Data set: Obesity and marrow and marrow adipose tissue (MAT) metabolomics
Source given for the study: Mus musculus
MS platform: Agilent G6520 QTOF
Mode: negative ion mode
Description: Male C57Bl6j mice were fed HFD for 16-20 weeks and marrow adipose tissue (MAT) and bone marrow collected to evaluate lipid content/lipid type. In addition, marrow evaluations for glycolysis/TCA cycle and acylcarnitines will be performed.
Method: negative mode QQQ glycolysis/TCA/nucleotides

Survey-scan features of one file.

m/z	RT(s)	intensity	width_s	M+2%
812.526	158	1.6e3	9	-
516.279	158	1.5e3	11	-
305.219	158	1.5e3	5	-
388.255	159	3.4e3	7	-
369.130	159	2.0e3	8	-
417.346	159	1.8e3	8	-
201.038	159	1.3e3	21	-
388.326	159	1.2e3	10	-
390.345	159	1.1e3	7	-
433.368	160	4.3e3	10	-
382.959	160	3.3e3	6	-
387.329	160	2.4e3	10	-
253.087	160	2.2e3	8	-
384.956	160	2.0e3	6	-
364.331	160	1.4e3	9	-
403.356	160	1.2e3	9	-
943.516	160	1.2e3	11	51
240.981	161	3.4e3	6	-
386.242	161	2.4e3	9	-
362.240	161	1.8e3	10	-
459.362	161	1.2e3	7	-
429.346	161	1.1e3	12	-
491.293	162	3.7e3	8	-
419.356	162	2.4e3	12	-
499.379	162	1.9e3	6	-
506.327	162	1.9e3	18	-
361.312	162	1.4e3	6	-
385.314	162	1.3e3	7	-
318.097	162	1.0e3	13	-
275.171	163	3.4e3	11	-
553.450	163	1.6e3	8	-
171.008	163	1.1e3	25	-
323.298	164	4.6e3	10	-
881.524	164	4.2e3	11	-
316.119	164	3.6e3	25	-
407.357	164	3.4e3	14	-
871.546	164	2.8e3	12	-
427.380	164	2.7e3	10	-
57.036	164	1.0e3	29	-
335.298	165	4.3e3	9	-
355.275	165	3.9e3	7	-
493.306	165	2.2e3	8	-
527.433	165	1.7e3	9	-
239.077	165	1.1e3	13	-
351.169	166	3.0e3	6	-
477.367	166	1.7e3	7	-
585.347	166	1.4e3	20	-
121.050	166	1.1e3	27	-
259.032	167	2.7e3	7	-
522.327	167	1.6e3	12	-
408.361	167	1.1e3	10	-
365.229	168	3.8e3	10	-
248.905	168	2.8e3	8	-
413.366	168	2.1e3	5	-
241.058	168	1.1e3	9	-
569.443	168	1.1e3	12	-
509.316	169	3.8e3	7	-
231.048	169	2.2e3	6	-
451.208	169	1.8e3	11	-
353.188	169	1.2e3	7	-
315.140	170	3.4e3	11	-
168.991	170	2.9e3	15	-
847.545	170	2.0e3	15	-
398.208	170	1.8e3	12	-
309.167	170	1.5e3	10	-
405.326	170	1.4e3	5	-
487.329	170	1.3e3	13	-
489.343	170	1.1e3	8	-
495.292	171	2.8e3	12	-
410.169	171	2.0e3	11	-
403.310	171	1.8e3	11	-
539.349	171	1.7e3	10	-
831.508	171	1.6e3	11	-
537.333	171	1.6e3	18	-
364.229	171	1.6e3	7	-
494.306	171	1.5e3	15	-
821.540	171	1.4e3	10	-
293.249	172	4.5e3	8	-
849.554	172	1.9e3	10	-
899.537	172	1.6e3	6	-
431.325	172	1.4e3	5	-
149.048	172	1.2e3	11	-
437.060	173	2.9e3	9	-
467.310	173	2.6e3	14	-
160.958	173	2.6e3	5	-
162.955	173	1.6e3	6	-
171.105	173	1.6e3	12	-
406.138	173	1.4e3	8	-
466.314	173	1.1e3	12	-
485.314	174	4.3e3	11	-
511.317	174	2.6e3	6	-
873.524	174	2.6e3	9	-
538.353	174	2.3e3	12	-
493.322	174	2.3e3	9	-
385.335	174	1.9e3	13	-
585.489	174	1.7e3	9	-
875.540	174	1.2e3	9	-
187.100	174	1.2e3	11	-
781.495	174	1.1e3	8	-
726.551	174	1.0e3	19	-
